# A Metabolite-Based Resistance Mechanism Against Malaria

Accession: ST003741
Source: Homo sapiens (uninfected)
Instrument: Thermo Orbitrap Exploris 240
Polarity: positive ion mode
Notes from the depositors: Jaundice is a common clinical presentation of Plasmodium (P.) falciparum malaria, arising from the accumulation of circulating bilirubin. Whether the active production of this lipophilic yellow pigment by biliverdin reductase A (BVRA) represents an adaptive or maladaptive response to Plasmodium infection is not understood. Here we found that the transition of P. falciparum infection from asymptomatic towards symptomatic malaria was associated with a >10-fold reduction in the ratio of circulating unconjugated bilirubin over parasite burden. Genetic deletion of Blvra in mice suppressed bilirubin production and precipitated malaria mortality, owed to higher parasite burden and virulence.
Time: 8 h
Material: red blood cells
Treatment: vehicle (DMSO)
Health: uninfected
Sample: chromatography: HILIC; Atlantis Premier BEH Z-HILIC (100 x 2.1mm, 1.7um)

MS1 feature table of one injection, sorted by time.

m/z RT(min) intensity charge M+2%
244.1541 2.06 2.3e5 1 -
97.0758 2.06 1.5e5 - -
76.0392 2.07 2.9e5 - -
116.1068 2.07 8.8e4 - -
267.1452 2.09 5.8e4 - -
353.0473 2.10 7.8e4 1 -
692.1851 2.14 1.8e5 1 -
274.1392 2.14 9.0e4 - -
380.2556 2.14 6.7e4 - -
298.1856 2.17 6.7e4 - -
152.0704 2.26 2.4e5 - -
347.1233 2.26 2.0e5 1 -
348.1073 2.26 5.8e4 - -
194.1173 2.27 2.1e5 - -
120.0653 2.27 1.4e5 - -
242.1748 2.30 6.2e4 - -
136.0616 2.33 4.5e5 1 -
281.1048 2.33 2.4e5 1 32
76.0392 2.37 2.7e5 - -
111.0915 2.38 2.9e5 - -
184.9853 2.38 2.7e5 - -
192.1591 2.41 6.4e4 - -
194.1172 2.43 2.0e5 - -
208.1329 2.47 1.6e5 - -
118.0861 2.49 2.4e5 - -
200.0850 2.50 2.9e5 1 -
137.0419 2.54 2.2e5 - -
196.9833 2.54 9.4e4 - -
181.0095 2.54 9.1e4 - -
311.0398 2.55 1.2e5 - -
137.0409 2.55 1.1e5 - -
296.0630 2.55 5.6e4 - -
137.0500 2.58 1.5e5 - -
295.1648 2.58 9.0e4 1 -
195.1225 2.60 4.2e5 - -
265.1180 2.60 1.2e5 1 -
231.0836 2.60 7.3e4 - -
254.1596 2.60 6.2e4 - -
279.9971 2.61 6.6e4 - -
290.1959 2.61 5.5e4 - -
76.0392 2.63 2.9e5 - -
258.9527 2.63 7.6e4 - -
465.0419 2.63 6.5e4 - -
355.0631 2.64 5.2e5 1 -
160.0309 2.64 2.2e5 - -
61.0476 2.64 1.7e5 - -
375.0090 2.64 9.3e4 - -
259.1227 2.64 7.1e4 - -
160.0246 2.64 5.9e4 - -
274.0812 2.64 5.7e4 - -
194.1173 2.66 1.7e5 - -
158.1537 2.66 1.2e5 - -
251.1388 2.67 3.3e5 1 -
137.0422 2.67 3.2e5 - -
195.0987 2.67 1.0e5 - -
162.1294 2.67 1.0e5 1 -
175.9985 2.67 6.4e4 - -
118.0609 2.71 7.1e4 - -
307.1220 2.71 5.8e4 - -
160.1137 2.74 1.2e5 - -
94.0649 2.75 5.3e5 1 -
337.1325 2.75 4.0e5 1 5
226.1006 2.78 3.1e5 1 -
172.1330 2.80 2.5e5 - -
194.1173 2.83 1.7e5 - -
76.0392 2.86 2.7e5 - -
61.0395 2.89 3.6e5 1 -
189.0736 2.89 1.0e5 - -
651.1447 2.89 9.2e4 1 29
287.1539 2.89 7.8e4 - -
214.1184 2.89 5.8e4 - -
163.1228 2.91 7.4e4 - -
200.0850 2.92 4.5e5 1 5
171.1490 2.92 2.9e5 - -
167.0925 2.97 9.3e4 - -
247.1350 3.00 1.5e5 - -
247.1522 3.02 2.3e5 - -
707.2388 3.02 5.5e4 - -
246.1869 3.03 1.2e5 - -
114.0660 3.05 4.2e5 - -
248.1413 3.05 2.2e5 - -
862.3119 3.05 1.3e5 1 17
291.1811 3.05 6.8e4 - -
245.1281 3.06 2.7e5 1 12
130.1588 3.06 2.5e5 - -
201.1384 3.06 1.9e5 1 -
194.1173 3.06 1.7e5 - -
493.2804 3.06 8.3e4 1 -
61.7863 3.06 6.4e4 - -
184.9853 3.08 2.6e5 - -
218.1311 3.08 1.4e5 - -
174.1486 3.08 8.2e4 - -
261.1230 3.08 5.9e4 - -
218.1426 3.09 5.0e5 - -
305.1968 3.09 2.1e5 1 -
276.1801 3.09 1.8e5 1 -
248.1413 3.09 1.7e5 1 12
285.1205 3.09 9.1e4 - -
269.1257 3.11 2.2e5 1 -
285.0995 3.11 1.2e5 1 -
83.0602 3.12 2.4e5 - -
194.1173 3.14 1.8e5 - -
247.1370 3.15 1.7e5 - -
76.0392 3.17 2.7e5 - -
83.0602 3.17 2.7e5 - -
240.1017 3.17 9.1e4 - -
218.1493 3.17 5.8e4 - -
301.0944 3.17 5.5e4 - -
61.0476 3.22 1.8e5 - -
219.1356 3.22 1.6e5 - -
68.4644 3.23 1.4e5 - -
194.1173 3.25 1.9e5 - -
218.1512 3.26 6.3e4 - -
60.0806 3.28 3.6e5 - -
184.9853 3.28 2.8e5 - -
218.1314 3.28 2.7e5 - -
104.1067 3.29 1.3e5 - -
61.0840 3.29 7.8e4 - -
69.0446 3.29 5.6e4 - -
118.0861 3.32 2.4e5 - -
375.3212 3.32 1.2e5 - -
185.1282 3.32 8.4e4 - -
76.0391 3.34 2.5e5 - -
194.1173 3.35 1.8e5 - -
61.0476 3.37 1.5e5 - -
374.3008 3.37 7.1e4 1 -
130.1588 3.38 2.3e5 - -
184.9852 3.46 2.8e5 - -
130.1588 3.46 2.2e5 - -
708.5104 3.46 9.2e4 1 -
194.1173 3.49 1.7e5 - -
83.0602 3.51 2.5e5 - -
104.0918 3.55 9.5e4 - -
224.1641 3.55 8.2e4 - -
279.1335 3.57 9.0e4 - -
147.1174 3.58 2.4e5 1 -
191.1105 3.58 8.3e4 - -
88.0755 3.60 1.3e5 - -
192.1206 3.60 6.9e4 - -
195.1224 3.62 3.0e5 - -
104.1212 3.62 1.4e5 - -
384.2951 3.62 8.6e4 1 -
276.1008 3.65 1.3e5 1 -
284.2063 3.65 1.3e5 - -
61.0476 3.66 1.6e5 - -
184.1078 3.71 5.9e4 - -
105.1038 3.72 3.7e5 - -
76.0392 3.72 2.7e5 - -
237.0464 3.72 8.7e4 - -
207.2064 3.72 6.0e4 - -
105.1090 3.74 1.3e5 - -
104.1211 3.74 1.2e5 - -
130.0973 3.75 6.8e4 - -
147.1174 3.77 2.2e5 - -
104.0935 3.77 7.5e4 - -
243.1826 3.77 7.1e4 - -
214.1435 3.86 1.3e5 1 -
198.1486 3.88 7.2e4 - -
161.1363 3.91 4.4e5 - -
160.1280 3.93 5.5e4 - -
76.0392 3.94 2.7e5 - -
130.1588 3.94 2.4e5 - -
187.1519 3.94 9.3e4 - -
75.0551 3.96 7.4e4 - -
83.0602 3.99 2.4e5 - -
160.1283 3.99 7.5e4 - -
206.1206 4.00 1.1e5 - -
174.1486 4.00 6.6e4 - -
162.1396 4.00 5.8e4 - -
160.1354 4.02 2.1e5 - -
101.0595 4.02 1.9e5 - -
281.1492 4.02 8.8e4 - -
292.0958 4.02 5.9e4 - -
194.1173 4.03 1.8e5 - -
161.1302 4.07 5.6e4 - -
160.1373 4.10 9.2e4 1 -
61.0476 4.13 1.6e5 - -
137.0456 4.14 3.0e5 - -
269.0878 4.16 2.8e5 1 -
152.1180 4.16 8.3e4 - -
130.1588 4.17 2.4e5 - -
194.1173 4.19 1.9e5 - -
291.0697 4.19 1.3e5 1 -
160.1289 4.19 8.7e4 - -
201.9755 4.19 8.6e4 - -
374.3008 4.20 1.7e5 - -
273.1383 4.20 1.4e5 1 -
307.0435 4.20 1.0e5 - -
651.1448 4.20 7.4e4 1 31
375.3212 4.22 1.5e5 1 -
118.0861 4.24 2.6e5 - -
259.1227 4.24 6.8e4 - -
393.3386 4.25 9.6e4 1 -
83.0602 4.27 2.2e5 - -
194.1173 4.40 1.8e5 - -
184.1078 4.42 7.9e4 - -
130.1588 4.48 2.4e5 - -
194.1172 4.50 1.9e5 - -
365.1273 4.50 1.4e5 - -
260.1237 4.53 1.2e5 1 -
171.1489 4.56 2.5e5 - -
195.1224 4.58 4.4e5 - -
118.0861 4.58 3.2e5 - -
100.1119 4.64 1.1e5 - -
382.1789 4.65 5.7e4 - -
83.0602 4.67 2.5e5 - -
130.1588 4.67 2.4e5 - -
707.4900 4.67 9.7e4 - -
246.0903 4.68 4.1e5 1 -
104.1068 4.68 2.4e5 - -
205.1197 4.71 1.7e5 - -
137.0705 4.71 6.7e4 - -
126.1007 4.73 4.9e5 - -
268.0723 4.73 5.6e4 - -
146.9801 4.74 7.8e4 - -
86.0962 4.76 5.3e5 - -
104.1068 4.76 2.4e5 - -
133.1050 4.78 3.6e5 - -
290.1165 4.78 5.4e4 - -
281.1492 4.79 1.8e5 - -
173.1094 4.81 2.4e5 - -
194.1171 4.81 1.6e5 - -
200.1279 4.82 3.5e5 - -
171.1489 4.82 3.3e5 1 -
787.2742 4.82 1.2e5 1 -
198.1601 4.82 7.4e4 - -
247.1439 4.82 6.1e4 - -
558.2005 4.82 5.5e4 - -
60.0443 4.84 5.6e5 - -
302.1164 4.84 3.1e5 - -
782.2575 4.84 1.9e5 1 -
495.3421 4.84 9.3e4 - -
152.0565 4.85 5.3e5 - -
174.0383 4.85 3.8e5 - -
204.1141 4.85 3.8e5 - -
166.0906 4.85 1.3e5 - -
172.1010 4.85 6.9e4 - -
166.0793 4.85 6.9e4 - -
155.0796 4.85 6.9e4 - -
268.0111 4.85 5.5e4 - -
149.0595 4.87 1.3e5 - -
132.0978 4.87 9.3e4 - -
387.0845 4.87 6.0e4 - -
111.0551 4.87 5.8e4 - -
186.2213 4.88 1.6e5 - -
204.0822 4.88 1.1e5 - -
131.0490 4.88 9.2e4 - -
210.0495 4.88 7.5e4 - -
620.1657 4.88 5.4e4 - -
781.2542 4.90 3.4e5 - -
132.0984 4.90 1.4e5 - -
196.0940 4.90 1.2e5 - -
226.0236 4.90 5.6e4 - -
100.1119 4.91 1.1e5 - -
137.0707 4.93 3.4e5 1 -
171.1028 4.93 3.2e5 - -
204.1112 4.93 1.9e5 - -
204.1126 4.94 3.2e5 - -
166.0820 4.96 1.1e5 - -
243.1700 4.96 1.1e5 - -
212.1061 4.96 8.7e4 - -
124.0391 4.96 5.4e4 - -
224.1280 4.98 1.1e5 - -
145.0493 4.99 1.9e5 - -
407.2381 4.99 1.5e5 - -
336.1695 4.99 1.1e5 - -
353.1000 4.99 7.1e4 - -
226.1047 4.99 6.9e4 - -
706.2185 4.99 6.4e4 - -
102.0904 4.99 5.7e4 - -
85.0283 5.01 2.9e5 - -
85.0267 5.01 1.1e5 - -
120.1017 5.01 1.0e5 - -
182.1286 5.01 7.5e4 - -
170.1173 5.02 1.5e5 - -
158.1173 5.04 4.2e5 1 -
90.0548 5.04 1.7e5 - -
204.1401 5.04 1.5e5 - -
162.1122 5.04 7.4e4 - -
92.1100 5.05 4.2e5 - -
204.1380 5.05 1.6e5 - -
461.3578 5.07 2.3e5 1 -
204.1087 5.07 1.5e5 - -
680.4790 5.07 9.4e4 1 -
341.2429 5.07 6.0e4 - -
85.0283 5.10 2.1e5 - -
138.1155 5.10 2.0e5 - -
204.0835 5.10 1.4e5 - -
64.0156 5.10 1.1e5 - -
269.0877 5.10 5.6e4 - -
745.2744 5.10 5.5e4 1 -
100.1119 5.11 1.3e5 - -
619.1627 5.11 1.2e5 - -
275.0532 5.11 1.2e5 - -
173.1281 5.11 7.5e4 - -
794.5466 5.11 6.9e4 - -
176.0655 5.11 5.9e4 - -
76.0392 5.13 3.0e5 - -
133.0987 5.13 1.7e5 - -
184.1442 5.13 8.1e4 - -
341.0977 5.13 7.0e4 - -
192.0395 5.13 5.6e4 - -
294.1556 5.13 5.5e4 - -
60.0443 5.14 5.1e5 - -
92.1100 5.14 4.9e5 - -
201.1314 5.14 1.5e5 - -
234.0266 5.14 1.1e5 - -
319.2223 5.14 6.3e4 - -
102.0905 5.14 5.5e4 - -
118.0861 5.16 2.8e5 - -
181.9879 5.16 9.3e4 - -
383.1379 5.16 7.1e4 - -
663.4524 5.16 5.6e4 - -
397.1535 5.18 8.3e4 - -
319.1157 5.18 8.0e4 - -
749.2756 5.18 7.7e4 - -
193.1260 5.18 5.9e4 - -
106.0861 5.19 2.8e5 - -
194.1171 5.19 1.6e5 - -
754.2871 5.19 8.0e4 1 -
204.1434 5.19 7.9e4 - -
244.1904 5.19 7.9e4 - -
144.1017 5.21 4.3e5 - -
700.1368 5.21 8.2e4 - -
204.1346 5.22 2.8e5 - -
100.1119 5.22 1.3e5 - -
307.0435 5.22 8.1e4 - -
242.0787 5.24 7.4e4 - -
202.1436 5.27 2.0e5 1 -
205.1197 5.28 4.6e5 - -
204.1355 5.28 2.0e5 - -
160.0966 5.28 5.8e4 - -
195.1224 5.30 4.3e5 - -
204.1335 5.30 3.1e5 - -
184.9853 5.31 3.3e5 - -
166.0860 5.31 3.1e5 - -
374.3008 5.31 1.1e5 1 -
76.0392 5.33 2.8e5 - -
192.1228 5.35 4.7e5 - -
194.1172 5.35 1.8e5 - -
243.2792 5.35 6.6e4 - -
173.1363 5.36 1.4e5 - -
100.1119 5.36 1.3e5 - -
330.0879 5.36 1.2e5 - -
132.0971 5.36 6.2e4 - -
262.0853 5.36 5.8e4 - -
294.2271 5.36 5.5e4 - -
293.1355 5.38 1.9e5 - -
104.1068 5.38 1.5e5 - -
142.0861 5.39 1.2e5 - -
336.1695 5.39 9.1e4 - -
84.0806 5.39 6.9e4 - -
145.0987 5.41 1.8e5 - -
260.1059 5.41 1.1e5 - -
133.0987 5.41 7.1e4 - -
92.1100 5.42 3.1e5 - -
347.2172 5.42 2.5e5 1 -
76.0392 5.44 2.9e5 - -
122.0710 5.44 9.0e4 - -
294.1280 5.44 8.1e4 - -
144.0751 5.44 5.4e4 - -
144.0952 5.50 2.1e5 - -
260.1237 5.50 1.6e5 - -
144.1098 5.50 1.0e5 - -
144.0776 5.50 8.7e4 - -
196.1330 5.51 7.0e4 - -
195.1224 5.55 3.0e5 - -
461.3579 5.55 1.6e5 1 -
222.0951 5.56 2.9e5 - -
173.1281 5.56 6.2e4 - -
747.2701 5.58 4.0e5 - -
144.0912 5.58 1.1e5 - -
234.0268 5.58 9.2e4 - -
116.0817 5.58 6.9e4 - -
219.1700 5.58 5.8e4 - -
138.1156 5.59 2.0e5 - -
133.0987 5.59 1.4e5 - -
368.2192 5.59 7.6e4 - -
754.2872 5.59 5.6e4 - -
144.1471 5.59 5.6e4 - -
203.1581 5.61 1.8e5 - -
319.1158 5.61 1.1e5 - -
144.0878 5.61 6.6e4 - -
244.0789 5.61 6.5e4 - -
420.3314 5.61 6.0e4 - -
259.1762 5.61 6.0e4 - -
145.0987 5.62 4.0e5 1 -
748.2730 5.62 1.9e5 1 -
69.0698 5.62 1.8e5 - -
122.0710 5.62 8.8e4 - -
84.0801 5.62 8.5e4 - -
144.0558 5.62 7.0e4 - -
447.2018 5.62 6.9e4 - -
144.1487 5.62 6.5e4 - -
130.0861 5.64 3.9e5 - -
132.1051 5.64 2.8e5 - -
309.1781 5.64 9.7e4 - -
275.0533 5.64 7.5e4 - -
384.2951 5.64 6.2e4 - -
279.1336 5.65 4.7e5 1 -
